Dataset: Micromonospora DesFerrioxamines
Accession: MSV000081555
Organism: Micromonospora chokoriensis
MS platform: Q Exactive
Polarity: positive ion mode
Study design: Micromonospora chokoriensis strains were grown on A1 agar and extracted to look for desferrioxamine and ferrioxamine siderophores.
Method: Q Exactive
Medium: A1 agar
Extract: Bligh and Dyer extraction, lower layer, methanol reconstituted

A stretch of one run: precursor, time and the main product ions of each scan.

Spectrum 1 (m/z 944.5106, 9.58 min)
379.297  26 | 582.343  262 | 664.347  125 | 682.358  103 | 782.459  999 | 783.463  206 |
794.455  96 | 806.460  195 | 824.471  214 | 860.465  88 | 872.469  114 | 890.483  246 |
891.485  42 | 926.496  26

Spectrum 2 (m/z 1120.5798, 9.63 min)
596.359  90 | 678.365  113 | 796.475  413 | 808.475  410 | 809.478  67 | 820.476  133 |
838.486  167 | 862.485  64 | 874.485  205 | 886.485  400 | 887.488  60 | 904.496  999 |
905.499  173 | 922.506  144

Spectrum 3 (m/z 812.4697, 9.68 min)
89.060  23 | 201.123  54 | 421.343  26 | 422.347  26 | 454.152  45 | 471.178  999 |
472.181  107 | 612.353  34 | 794.458  72 | 795.457  26 | 812.471  259

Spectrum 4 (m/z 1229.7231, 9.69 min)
201.123  386 | 227.139  167 | 397.245  135 | 401.240  329 | 409.245  143 | 425.338  430 |
427.256  457 | 625.453  244 | 743.563  192 | 821.574  356 | 822.577  69 | 833.574  106 |
851.585  999 | 852.587  212

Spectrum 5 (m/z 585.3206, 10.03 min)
165.088  663 | 177.088  320 | 195.099  999 | 196.103  32 | 207.099  336 | 239.125  35 |
241.141  38 | 253.141  46 | 257.136  24 | 269.135  80 | 271.151  56 | 283.151  327

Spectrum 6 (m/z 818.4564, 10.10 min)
89.060  26 | 89.970  19 | 113.871  20 | 198.920  20 | 201.124  199 | 240.736  22 |
264.040  24 | 356.106  23 | 410.380  26 | 501.243  38 | 519.247  29 | 577.248  26 |
733.560  22 | 818.458  999

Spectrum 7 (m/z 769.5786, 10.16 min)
84.081  127 | 165.102  37 | 166.086  33 | 183.113  83 | 201.123  999 | 202.127  42 |
319.234  609 | 320.237  40 | 401.239  385 | 402.243  36 | 409.306  32 | 451.353  391 |
452.357  53 | 769.579  128

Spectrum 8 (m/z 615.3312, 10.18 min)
165.088  654 | 177.088  248 | 195.099  999 | 196.103  34 | 201.123  61 | 207.099  304 |
239.125  34 | 241.141  92 | 253.141  56 | 257.135  36 | 269.135  105 | 271.151  64 |
283.151  365 | 329.193  26

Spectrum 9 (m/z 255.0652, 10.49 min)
115.087  103 | 177.088  14 | 178.092  22 | 194.123  14 | 199.053  14 | 213.150  12 |
213.160  65 | 214.163  11 | 214.216  337 | 214.253  17 | 215.118  14 | 227.081  203 |
228.085  10 | 255.065  999

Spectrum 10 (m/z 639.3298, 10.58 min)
84.081  27 | 115.087  87 | 201.123  127 | 293.133  693 | 294.137  46 | 325.159  452 |
326.162  30 | 337.159  999 | 338.162  73 | 365.315  26 | 369.185  36 | 401.239  25 |
439.317  27 | 639.330  52

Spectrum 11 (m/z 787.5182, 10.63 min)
84.081  82 | 165.102  34 | 183.113  56 | 184.073  78 | 201.123  999 | 202.127  48 |
219.134  213 | 301.139  63 | 335.229  43 | 369.275  432 | 370.278  35 | 401.240  315 |
402.243  37 | 419.251  372

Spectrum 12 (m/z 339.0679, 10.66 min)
291.065  97 | 292.073  185 | 293.080  125 | 297.076  834 | 298.079  106 | 299.110  104 |
321.075  999 | 322.079  98 | 324.045  31 | 339.068  553

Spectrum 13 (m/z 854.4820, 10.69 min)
84.081  116 | 177.088  335 | 201.124  410 | 207.099  554 | 237.110  114 | 239.125  288 |
253.141  121 | 269.136  315 | 283.151  679 | 397.153  131 | 414.156  763 | 496.160  511 |
612.352  273 | 854.479  999

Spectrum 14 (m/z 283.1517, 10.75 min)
130.065  63 | 169.065  98 | 177.088  999 | 197.060  261 | 207.099  151 | 225.054  42 |
227.070  64 | 238.097  128 | 242.248  777 | 242.283  55 | 243.088  61 | 243.113  74 |
253.049  60 | 255.065  171

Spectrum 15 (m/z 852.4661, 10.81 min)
201.123  132 | 357.912  87 | 379.143  148 | 397.153  531 | 410.320  81 | 414.157  286 |
439.164  95 | 477.243  94 | 484.323  81 | 493.236  328 | 510.239  441 | 610.339  336 |
692.343  85 | 852.464  999

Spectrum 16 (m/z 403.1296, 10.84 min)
283.263  88 | 284.266  25 | 306.076  428 | 307.079  37 | 403.129  999

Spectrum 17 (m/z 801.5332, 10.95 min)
84.081  57 | 165.102  36 | 183.113  59 | 201.123  999 | 202.127  42 | 219.134  250 |
283.129  35 | 301.139  74 | 383.290  495 | 384.293  59 | 401.240  357 | 402.243  33 |
419.250  425 | 420.253  39

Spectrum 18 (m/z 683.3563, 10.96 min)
201.123  42 | 239.125  25 | 261.107  35 | 293.133  67 | 325.160  22 | 337.159  255 |
369.185  135 | 381.185  59 | 413.212  143 | 569.401  34 | 578.275  28 | 651.328  183 |
652.332  31 | 683.355  999

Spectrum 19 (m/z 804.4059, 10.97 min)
201.123  814 | 202.127  233 | 219.134  144 | 220.137  46 | 383.291  151 | 384.294  178 |
385.297  112 | 401.241  124 | 402.243  117 | 403.245  126 | 419.250  117 | 420.253  132 |
421.255  149 | 804.404  999

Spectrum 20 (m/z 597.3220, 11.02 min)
84.081  34 | 177.088  999 | 178.092  30 | 201.124  146 | 207.099  867 | 208.103  37 |
237.110  382 | 253.141  236 | 269.136  53 | 283.151  387 | 284.155  28 | 313.162  148 |
457.401  253 | 458.403  77

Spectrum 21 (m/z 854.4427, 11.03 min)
201.123  228 | 283.151  238 | 313.085  180 | 437.150  199 | 454.151  437 | 455.221  160 |
472.162  546 | 554.163  218 | 554.312  811 | 608.323  186 | 636.318  999 | 637.320  183 |
754.428  299 | 854.441  785

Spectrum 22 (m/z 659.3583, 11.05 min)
163.073  260 | 177.088  940 | 201.124  58 | 207.099  999 | 208.103  38 | 237.110  45 |
239.125  270 | 253.141  149 | 269.136  250 | 283.151  772 | 284.155  38 | 301.162  39 |
315.177  36 | 329.193  41

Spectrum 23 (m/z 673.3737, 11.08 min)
133.086  26 | 163.073  24 | 177.088  928 | 178.092  26 | 201.123  50 | 207.099  999 |
208.103  32 | 253.141  68 | 269.136  109 | 283.151  751 | 284.155  44 | 301.162  31 |
329.193  41 | 413.290  27

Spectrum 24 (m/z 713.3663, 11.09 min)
201.124  77 | 319.233  27 | 337.159  999 | 338.162  68 | 369.185  559 | 370.189  33 |
385.245  27 | 395.292  24 | 395.327  24 | 413.211  21 | 651.330  390 | 652.332  57 |
683.356  77 | 713.366  70

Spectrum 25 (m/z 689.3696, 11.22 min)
163.073  302 | 177.088  631 | 201.124  77 | 207.099  983 | 208.103  44 | 209.115  62 |
239.125  428 | 253.141  159 | 269.136  333 | 283.151  999 | 284.155  45 | 301.162  74 |
315.178  54 | 329.193  58

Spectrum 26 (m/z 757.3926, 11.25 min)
84.081  120 | 183.113  67 | 201.123  999 | 319.233  402 | 337.159  319 | 361.244  58 |
381.185  369 | 383.202  80 | 397.181  75 | 401.240  341 | 413.212  55 | 439.318  72 |
439.354  233 | 757.392  784

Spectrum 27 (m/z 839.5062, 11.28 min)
201.124  363 | 425.198  398 | 443.209  659 | 444.210  70 | 522.349  187 | 525.214  92 |
539.374  307 | 593.386  395 | 621.379  766 | 622.382  89 | 639.389  66 | 739.490  223 |
821.494  248 | 839.510  999

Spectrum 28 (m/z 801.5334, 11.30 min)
84.081  54 | 183.113  53 | 187.108  49 | 201.123  999 | 202.127  41 | 205.118  131 |
219.134  37 | 377.238  55 | 383.291  44 | 397.306  430 | 398.310  45 | 401.239  315 |
405.234  306 | 419.251  42

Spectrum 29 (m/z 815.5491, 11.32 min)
84.081  68 | 165.102  35 | 183.113  59 | 201.123  999 | 202.127  37 | 219.134  252 |
283.129  35 | 301.139  76 | 397.306  496 | 398.310  61 | 401.240  364 | 402.243  28 |
419.250  429 | 420.254  35

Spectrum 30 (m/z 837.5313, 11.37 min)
201.124  68 | 323.205  112 | 423.222  315 | 424.226  32 | 437.298  105 | 441.233  58 |
455.469  30 | 523.320  23 | 537.401  26 | 623.338  34 | 637.417  114 | 737.511  183 |
738.518  25 | 837.530  999

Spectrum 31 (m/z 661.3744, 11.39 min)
89.060  24 | 133.086  26 | 163.073  24 | 177.088  729 | 178.092  27 | 201.124  114 |
207.099  912 | 208.102  30 | 239.125  37 | 253.141  76 | 269.135  311 | 283.151  999 |
284.154  36 | 301.162  29

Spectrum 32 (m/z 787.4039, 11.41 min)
84.081  119 | 184.073  773 | 201.123  999 | 202.127  64 | 319.234  71 | 337.159  314 |
367.170  159 | 381.186  385 | 391.256  145 | 397.306  160 | 401.239  224 | 411.197  64 |
413.212  70 | 787.402  994

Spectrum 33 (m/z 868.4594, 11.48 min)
424.154  145 | 437.150  258 | 438.130  160 | 454.151  533 | 472.162  702 | 551.301  216 |
554.167  239 | 568.328  829 | 569.331  144 | 622.338  244 | 650.333  999 | 651.337  213 |
768.442  324 | 868.460  950

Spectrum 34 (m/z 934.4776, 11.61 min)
125.096  20 | 171.102  36 | 189.112  38 | 220.037  116 | 227.128  58 | 250.047  26 |
469.353  999 | 470.356  144

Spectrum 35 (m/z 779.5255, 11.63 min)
72.877  38 | 147.967  36 | 190.844  34 | 201.124  177 | 259.841  40 | 307.973  35 |
311.330  33 | 365.215  239 | 422.226  37 | 506.851  40 | 537.399  47 | 565.331  52 |
755.625  40 | 779.525  999

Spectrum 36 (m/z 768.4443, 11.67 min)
59.043  33 | 84.081  149 | 147.078  35 | 201.124  423 | 319.234  34 | 376.260  473 |
397.308  40 | 401.239  49 | 453.242  39 | 469.236  67 | 568.328  201 | 632.791  40 |
650.331  124 | 768.443  999

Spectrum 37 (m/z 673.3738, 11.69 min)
163.073  24 | 177.088  947 | 178.092  31 | 207.099  999 | 208.103  53 | 239.125  28 |
253.141  61 | 269.135  111 | 283.151  767 | 284.155  45 | 301.161  31 | 329.192  35

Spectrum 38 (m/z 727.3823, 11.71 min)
201.123  171 | 207.099  37 | 303.239  111 | 319.234  46 | 337.159  307 | 367.170  35 |
369.185  103 | 381.185  154 | 385.244  76 | 401.240  36 | 409.343  118 | 413.212  251 |
695.355  78 | 727.381  999

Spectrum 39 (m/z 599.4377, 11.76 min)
89.060  46 | 101.060  29 | 133.086  33 | 168.102  28 | 185.128  193 | 186.112  36 |
201.123  164 | 203.139  52 | 282.279  135 | 285.144  130 | 301.139  46 | 381.311  999 |
382.314  114 | 397.306  33

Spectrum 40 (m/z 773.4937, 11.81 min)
201.123  162 | 202.127  28 | 383.290  37 | 391.255  25 | 398.241  999 | 399.245  107 |
401.240  30

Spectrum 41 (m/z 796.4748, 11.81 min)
84.081  40 | 113.872  34 | 201.123  283 | 346.305  32 | 397.308  32 | 401.240  85 |
420.088  32 | 454.152  101 | 497.266  47 | 514.271  37 | 554.254  38 | 596.361  199 |
678.365  107 | 796.477  999

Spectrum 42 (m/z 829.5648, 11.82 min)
84.081  69 | 165.102  36 | 183.113  62 | 201.123  999 | 202.127  41 | 219.134  249 |
283.129  35 | 301.139  67 | 401.240  354 | 402.243  35 | 411.322  457 | 412.325  56 |
419.250  398 | 420.253  37

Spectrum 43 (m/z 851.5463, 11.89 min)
201.123  191 | 323.205  56 | 331.934  29 | 395.205  29 | 423.222  338 | 441.232  28 |
451.314  44 | 455.485  28 | 551.412  48 | 651.429  51 | 710.147  31 | 751.529  215 |
752.531  38 | 851.547  999

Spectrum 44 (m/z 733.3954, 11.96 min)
59.049  110 | 89.060  35 | 117.091  42 | 133.086  34 | 177.088  741 | 207.099  839 |
208.103  34 | 239.125  39 | 253.141  153 | 269.136  236 | 283.151  999 | 284.155  63 |
301.162  54 | 329.193  126

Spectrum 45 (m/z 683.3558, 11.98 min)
201.123  69 | 337.159  57 | 369.186  22 | 407.236  21 | 451.226  44 | 468.229  21 |
469.237  40 | 486.239  64 | 568.328  999 | 569.330  185 | 569.403  54 | 650.332  39 |
665.344  134 | 683.355  208

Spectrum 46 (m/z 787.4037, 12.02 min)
84.081  72 | 184.074  999 | 201.123  655 | 202.127  47 | 367.170  72 | 391.256  60 |
397.308  141 | 398.240  53 | 401.239  158 | 402.242  64 | 413.213  66 | 443.223  68 |
694.795  49 | 787.401  334

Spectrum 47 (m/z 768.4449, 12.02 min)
84.081  77 | 113.869  60 | 201.123  386 | 283.129  46 | 376.259  65 | 430.003  37 |
454.152  138 | 469.235  61 | 559.384  49 | 561.437  39 | 568.328  222 | 597.765  44 |
652.276  39 | 768.443  999

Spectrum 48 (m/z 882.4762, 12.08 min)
201.124  139 | 424.154  152 | 437.150  260 | 438.133  133 | 454.152  370 | 472.161  411 |
554.167  293 | 565.316  142 | 582.344  668 | 636.353  218 | 664.349  999 | 665.352  123 |
782.458  208 | 882.476  566

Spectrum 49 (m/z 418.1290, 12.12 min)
201.123  9 | 306.076  136 | 307.079  14 | 374.138  7 | 376.259  8 | 400.118  12 |
418.129  999

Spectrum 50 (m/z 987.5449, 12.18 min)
177.088  606 | 207.099  718 | 239.125  43 | 253.141  45 | 269.135  241 | 283.151  999 |
301.162  67 | 329.193  41

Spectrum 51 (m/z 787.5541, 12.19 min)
84.081  68 | 165.102  32 | 183.113  64 | 184.073  71 | 191.139  29 | 201.123  999 |
202.127  34 | 273.145  30 | 283.129  48 | 391.255  279 | 397.306  354 | 398.309  33 |
401.240  263 | 515.416  21

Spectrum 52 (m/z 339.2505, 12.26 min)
293.080  6 | 297.076  57 | 298.079  11 | 299.110  101 | 321.075  65 | 322.079  12 |
339.250  999

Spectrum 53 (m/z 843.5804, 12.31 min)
84.081  55 | 165.102  38 | 183.113  50 | 201.123  999 | 202.127  46 | 219.134  265 |
283.129  40 | 301.139  70 | 401.240  351 | 402.243  34 | 419.250  358 | 420.254  39 |
425.338  418 | 426.341  60

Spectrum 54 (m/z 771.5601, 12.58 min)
84.081  69 | 147.113  34 | 165.102  24 | 183.113  42 | 201.123  999 | 202.127  46 |
229.119  34 | 283.129  44 | 347.228  439 | 348.232  33 | 401.240  271 | 402.243  21 |
425.338  361 | 426.341  45

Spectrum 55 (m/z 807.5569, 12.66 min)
113.869  15 | 201.124  35 | 207.976  17 | 365.216  236 | 455.472  21 | 462.823  16 |
465.330  29 | 539.069  20 | 544.290  18 | 565.332  27 | 665.450  28 | 699.262  16 |
715.960  18 | 807.557  999

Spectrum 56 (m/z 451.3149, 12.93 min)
123.089  13 | 166.047  11 | 195.086  12 | 201.123  15 | 223.105  12 | 351.298  486 |
352.301  70 | 451.314  999

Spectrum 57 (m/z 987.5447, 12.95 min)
163.072  24 | 177.088  834 | 178.092  22 | 207.099  904 | 237.109  44 | 239.125  43 |
253.141  107 | 269.136  240 | 283.151  999 | 284.155  53 | 301.162  44 | 329.193  55 |
377.214  36 | 597.322  37

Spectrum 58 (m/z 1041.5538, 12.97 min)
337.159  41 | 413.214  35 | 455.481  26 | 624.319  24 | 651.329  640 | 652.333  26 |
681.337  36 | 683.357  194 | 695.359  104 | 697.375  24 | 727.380  166 | 809.742  27 |
1009.530  119 | 1041.553  999

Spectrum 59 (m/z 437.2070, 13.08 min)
54.004  25 | 60.056  26 | 84.081  46 | 113.872  24 | 137.897  23 | 201.124  28 |
297.886  23 | 337.282  249 | 355.132  27 | 378.300  48 | 391.368  27 | 396.226  999 |
397.228  69 | 437.203  437

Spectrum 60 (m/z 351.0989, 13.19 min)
54.982  102 | 72.876  113 | 73.899  83 | 167.951  101 | 179.980  117 | 253.141  455 |
282.279  177 | 310.235  999 | 310.274  179 | 311.126  166 | 311.161  130
